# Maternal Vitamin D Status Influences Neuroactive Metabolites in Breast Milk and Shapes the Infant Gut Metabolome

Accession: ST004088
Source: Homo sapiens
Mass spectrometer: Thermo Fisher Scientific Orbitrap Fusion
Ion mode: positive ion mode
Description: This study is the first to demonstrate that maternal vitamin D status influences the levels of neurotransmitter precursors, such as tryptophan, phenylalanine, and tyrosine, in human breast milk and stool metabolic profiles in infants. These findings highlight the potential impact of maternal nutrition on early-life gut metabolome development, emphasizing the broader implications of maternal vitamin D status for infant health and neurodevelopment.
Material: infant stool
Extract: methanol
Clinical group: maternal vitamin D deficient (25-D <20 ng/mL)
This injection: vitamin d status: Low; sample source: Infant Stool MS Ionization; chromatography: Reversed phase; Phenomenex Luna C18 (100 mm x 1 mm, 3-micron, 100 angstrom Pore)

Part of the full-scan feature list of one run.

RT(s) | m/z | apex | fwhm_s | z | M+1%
861 | 405.263 | 3.6e4 | 9 | - | -
862 | 335.160 | 1.7e5 | 8 | 1 | 20
862 | 261.123 | 4.1e4 | 7 | - | -
863 | 303.134 | 1.2e5 | 8 | 1 | 20
863 | 315.134 | 6.8e4 | 7 | 1 | 19
863 | 434.257 | 2.8e4 | 25 | 1 | 25
865 | 456.234 | 5.5e4 | 9 | 1 | 23
867 | 309.227 | 1.6e5 | 12 | - | -
867 | 273.139 | 2.9e4 | 8 | 2 | 36
867 | 321.144 | 6.7e4 | 8 | 1 | 20
868 | 402.217 | 9.0e4 | 11 | 2 | 46
868 | 267.123 | 5.5e4 | 10 | 1 | 17
868 | 207.124 | 2.8e4 | 11 | - | -
869 | 354.285 | 7.0e4 | 13 | - | -
869 | 331.209 | 4.8e4 | 11 | - | -
869 | 227.128 | 4.8e4 | 9 | 1 | 18
869 | 198.149 | 3.9e4 | 9 | 1 | 17
869 | 277.003 | 3.4e4 | 7 | - | -
871 | 506.278 | 3.5e4 | 47 | - | -
871 | 464.373 | 3.3e4 | 8 | - | -
871 | 214.180 | 3.8e4 | 7 | - | -
872 | 246.161 | 4.3e4 | 9 | - | -
872 | 238.182 | 3.6e4 | 8 | - | -
873 | 403.224 | 1.4e5 | 9 | 2 | 45
873 | 304.158 | 9.7e4 | 8 | 1 | 18
873 | 452.337 | 6.4e4 | 8 | 1 | 31
873 | 460.290 | 5.1e4 | 19 | - | -
873 | 328.248 | 5.0e4 | 9 | 1 | 21
873 | 369.242 | 4.0e4 | 8 | 1 | 31
873 | 537.389 | 3.6e4 | 8 | - | -
874 | 405.263 | 1.2e5 | 9 | 1 | 29
874 | 387.253 | 5.9e4 | 9 | - | -
874 | 340.248 | 3.9e4 | 10 | 1 | 25
875 | 351.232 | 3.3e4 | 7 | - | -
875 | 333.242 | 3.0e4 | 9 | - | -
876 | 301.118 | 1.5e5 | 8 | 1 | 18
876 | 333.144 | 1.5e5 | 8 | 1 | 18
877 | 382.259 | 7.6e4 | 8 | 1 | 24
877 | 205.060 | 3.9e4 | 8 | - | -
877 | 155.047 | 1.6e5 | 9 | - | -
